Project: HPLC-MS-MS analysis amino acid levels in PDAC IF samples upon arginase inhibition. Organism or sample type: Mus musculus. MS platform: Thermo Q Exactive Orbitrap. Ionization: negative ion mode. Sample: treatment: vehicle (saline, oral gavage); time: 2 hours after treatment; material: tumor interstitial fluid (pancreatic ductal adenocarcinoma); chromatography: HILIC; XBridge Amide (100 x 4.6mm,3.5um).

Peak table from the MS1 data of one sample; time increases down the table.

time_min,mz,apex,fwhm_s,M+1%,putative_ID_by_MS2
6.56,71.014,2.9e6,9,4,
6.58,129.056,1.5e6,16,5,
6.63,60.017,3.6e6,23,2,
6.63,71.014,3.2e6,10,3,
6.65,137.036,1.8e7,10,7,
6.65,156.991,1.2e7,71,4,
6.68,119.035,4.5e6,25,-,
6.70,141.017,1.7e7,22,4,
6.70,135.031,1.7e7,9,5,
6.70,243.062,2.8e6,9,8,
6.70,155.002,1.5e6,17,-,
6.70,166.018,1.2e6,10,6,
6.72,89.025,1.4e7,7,-,
6.72,112.052,2.0e6,10,5,
6.75,226.997,5.5e7,7,7,
6.75,134.895,8.1e6,4,-,
6.75,279.039,5.5e6,9,8,
6.75,136.892,2.6e6,4,-,
6.75,135.895,8.8e5,4,-,
6.77,92.928,2.0e6,6,-,
6.77,110.899,1.6e6,6,-,
6.77,94.925,1.3e6,6,-,
6.77,145.014,9.5e5,7,-,
6.80,208.935,9.3e5,7,-,
6.80,128.892,9.0e5,9,-,
6.87,89.025,1.9e7,9,-,
6.98,61.988,2.3e6,15,-,
7.00,70.946,9.5e5,14,-,
7.03,145.051,3.8e6,12,5,
7.03,75.009,1.2e6,14,-,
7.05,128.035,2.5e7,18,6,
7.05,133.052,6.4e6,16,-,
7.05,117.019,4.7e6,12,4,
7.05,116.035,1.7e6,18,5,
7.05,94.925,1.4e6,6,-,
7.05,94.991,1.0e6,17,-,
7.05,158.082,9.4e5,21,10,
7.08,157.037,1.1e7,6,4,
7.08,267.073,4.5e6,6,9,
7.08,61.988,3.1e6,12,-,
7.08,303.050,2.9e6,6,11,
7.08,92.928,2.8e6,9,-,
7.08,108.902,2.4e6,26,-,
7.08,208.935,2.0e6,6,-,
7.08,142.051,1.7e6,16,-,
7.10,151.026,1.1e8,9,5,
7.10,226.996,1.8e7,9,6,
7.10,191.020,3.3e6,6,6,
7.10,129.019,3.3e6,7,5,
7.10,208.986,3.1e6,10,8,
7.10,141.017,2.8e6,9,6,
7.10,298.990,2.7e6,4,-,
7.10,173.009,2.4e6,9,6,
7.10,300.040,2.2e6,7,-,
7.10,147.030,1.6e6,7,-,
7.10,152.023,1.5e6,7,-,
7.10,226.012,1.0e6,11,-,
7.10,99.009,1.0e6,11,-,
7.13,134.895,4.3e6,10,-,
7.13,203.083,2.5e6,9,13,
7.13,119.035,2.1e6,12,-,
7.13,187.002,2.0e6,9,-,
7.13,156.991,1.5e6,9,-,
7.13,136.892,1.4e6,10,-,
7.15,89.025,1.3e9,4,5,
7.15,125.001,1.4e7,6,2,
7.15,174.099,9.7e6,9,-,
7.15,103.040,8.5e6,27,-,
7.15,164.072,7.4e6,9,10,
7.17,221.012,1.8e7,13,4,
7.17,218.103,1.6e7,8,8,
7.17,254.080,5.1e6,7,10,
7.17,293.033,3.9e6,11,11,
7.17,87.009,3.2e6,24,-,
7.17,162.957,1.9e6,13,-,
7.17,171.028,1.8e6,11,-,
7.17,197.808,1.7e6,6,-,
7.17,195.811,1.2e6,6,-,
7.20,89.025,1.9e9,10,0,
7.20,187.042,8.9e7,14,6,
7.20,186.046,2.2e7,14,-,
7.20,179.056,1.3e7,10,7,
7.20,137.105,9.4e6,7,-,
7.20,201.038,5.2e6,11,7,
7.20,217.012,4.7e6,11,7,
7.20,130.051,3.3e6,11,5,C5H8NO3-
7.20,146.983,2.6e6,14,-,
7.20,88.635,9.3e5,10,-,
7.20,148.980,9.2e5,14,-,
7.22,71.014,1.3e6,16,-,
7.22,89.417,9.5e5,13,-,
7.24,89.022,1.0e7,6,-,
7.24,89.002,6.3e6,8,-,
7.24,88.994,6.2e6,9,-,
7.24,89.015,3.8e6,11,-,
7.24,89.048,2.9e6,7,-,
7.24,89.035,1.8e6,11,-,
7.27,199.038,7.8e6,10,6,
7.27,89.056,5.2e6,7,5,
7.27,187.049,1.4e6,14,-,
7.29,253.093,1.2e6,10,-,
7.31,89.025,9.7e8,13,-,
7.31,241.085,2.2e6,14,8,
7.31,209.067,1.4e6,10,-,
7.31,157.012,1.4e6,13,-,
7.31,223.082,1.4e6,13,-,
7.31,115.021,1.1e6,18,-,
7.31,80.975,1.0e6,13,-,
7.34,91.004,1.7e6,11,-,
7.36,160.062,8.8e5,10,-,
7.38,119.035,2.4e6,7,-,
7.38,112.986,9.8e5,17,-,
7.43,137.105,2.9e7,14,0,
7.43,130.087,2.5e7,27,6,
7.43,89.048,1.4e6,10,-,
7.43,136.101,9.2e5,14,-,
7.46,90.028,1.6e7,9,-,
7.46,152.996,2.1e6,9,4,
7.48,127.001,3.8e6,10,-,
7.48,137.036,1.4e6,11,6,
7.50,89.025,3.6e8,29,0,
7.50,75.009,3.0e6,6,-,
7.50,142.975,1.8e6,26,3,
7.50,165.019,1.1e6,9,8,
7.53,90.028,1.1e7,10,-,
7.53,256.059,5.1e6,10,8,
7.53,258.075,1.6e6,9,10,
7.53,243.062,9.4e5,9,10,
7.55,148.044,1.6e7,10,4,
7.55,153.054,1.0e6,10,-,
7.57,154.058,2.5e7,10,0,
7.57,187.038,2.4e6,10,5,
7.57,142.999,2.1e6,20,-,
7.57,173.009,1.5e6,26,-,
7.60,75.009,1.5e7,9,2,
7.60,151.061,2.9e6,11,4,
7.62,65.014,1.2e6,16,-,
7.62,89.002,9.2e5,8,-,
7.67,146.046,5.4e6,11,5,
7.72,156.991,7.2e6,37,-,
7.72,217.003,2.1e6,27,6,
7.72,222.135,1.6e6,13,10,
7.74,128.035,4.3e7,10,5,C5H6NO3-
7.74,190.094,1.2e7,10,-,
7.74,180.067,8.0e6,10,-,
7.74,60.017,2.2e6,20,-,
7.74,117.075,1.8e6,6,8,
7.74,308.099,1.6e6,8,11,
7.74,134.049,1.6e6,10,-,
7.74,146.082,1.1e6,10,7,
7.76,215.033,4.3e6,10,6,
7.76,272.054,9.4e5,9,8,
7.81,116.072,4.3e7,13,-,
7.81,122.086,2.8e7,11,0,
7.81,187.042,1.3e7,6,6,
7.81,186.046,3.0e6,7,-,
7.81,151.026,9.1e5,6,-,
7.81,121.082,8.8e5,13,-,
7.83,65.014,1.5e6,17,-,
7.83,271.004,1.0e6,16,8,
7.88,124.007,3.2e8,11,0,
7.88,249.022,1.7e7,9,3,
7.88,125.011,6.8e6,11,-,
7.88,105.019,6.2e6,6,2,
7.88,125.007,2.0e6,11,-,
7.88,79.957,1.5e6,10,-,
7.88,286.978,1.4e6,14,-,
7.88,206.010,9.7e5,17,6,
7.91,75.009,2.1e6,24,-,
7.91,60.017,1.9e6,10,-,
7.91,88.041,1.8e6,31,-,
7.91,165.019,1.8e6,13,8,
7.91,131.046,1.1e6,9,8,
7.91,121.030,9.0e5,98,9,
7.98,130.087,7.9e6,73,-,
7.98,101.024,1.6e6,18,-,
7.98,61.018,1.6e6,31,-,
7.98,89.022,1.3e6,22,-,
7.98,306.087,1.0e6,8,9,
8.00,114.056,2.4e7,11,0,C5H8NO2-
8.00,120.070,1.2e7,11,-,
8.00,217.048,3.2e6,10,6,
8.00,136.033,1.4e6,14,-,
8.00,115.059,1.2e6,11,9,
8.02,73.030,2.2e6,6,-,
8.05,65.014,1.9e6,17,-,
8.07,135.030,3.5e7,14,-,
8.07,181.072,4.6e6,11,-,
8.07,245.043,3.1e6,9,5,
8.07,304.071,2.4e6,11,9,
8.07,315.093,1.8e6,12,13,
8.10,101.024,1.0e7,7,5,
8.10,61.988,1.8e6,23,-,
8.10,242.052,1.2e6,16,7,
8.12,71.014,7.0e6,7,3,
8.12,269.088,6.2e6,15,8,
8.12,131.035,4.9e6,13,5,
8.12,125.018,2.0e6,12,6,
8.12,73.030,1.9e6,15,-,
8.14,179.056,7.1e7,13,6,
